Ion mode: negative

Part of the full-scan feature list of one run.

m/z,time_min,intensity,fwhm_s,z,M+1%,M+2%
256.826,7.53,8.1e0,11,-,-,-
569.270,7.53,7.1e0,9,-,-,-
192.893,7.53,4.6e0,10,-,-,-
144.893,7.62,2.1e1,16,-,-,-
100.933,7.62,1.1e1,12,-,-,-
299.788,7.62,7.1e0,3,-,-,-
694.247,7.64,9.1e0,7,-,-,-
236.873,7.64,7.1e0,6,-,-,-
304.833,7.64,4.9e0,6,-,-,-
192.929,7.64,2.6e0,8,-,-,-
140.902,7.65,1.8e1,26,-,-,-
304.786,7.65,1.1e1,6,-,-,-
246.856,7.65,1.0e1,9,-,-,-
217.835,7.65,8.1e0,5,-,-,-
138.892,7.65,5.1e0,15,-,-,-
140.898,7.67,1.5e1,22,-,-,-
545.268,7.67,1.5e1,13,-,-,-
146.938,7.67,1.3e1,10,-,-,-
633.179,7.67,1.0e1,6,-,-,-
340.863,7.67,5.1e0,5,-,-,-
178.851,7.69,1.7e1,7,-,-,-
496.734,7.69,7.1e0,8,-,-,-
691.191,7.69,7.1e0,7,-,-,-
491.037,7.70,7.4e0,8,-,-,-
305.790,7.70,7.1e0,8,-,-,-
102.949,7.72,1.2e1,7,-,-,-
200.894,7.74,1.9e1,28,-,-,-
737.243,7.74,1.2e1,5,-,-,-
689.222,7.74,9.5e0,6,-,-,-
102.933,7.74,7.3e0,9,-,-,-
114.938,7.74,6.1e0,5,-,-,-
320.752,7.75,6.1e0,7,-,-,-
115.921,7.77,2.4e1,65,-,-,-
613.283,7.77,2.1e1,9,-,-,-
527.247,7.77,2.1e1,11,1,29,-
595.126,7.77,6.1e0,9,-,-,-
146.900,7.79,3.1e1,19,-,-,-
144.897,7.81,2.6e1,6,-,-,-
483.232,7.81,1.7e1,13,-,-,-
246.939,7.81,1.0e1,12,-,-,-
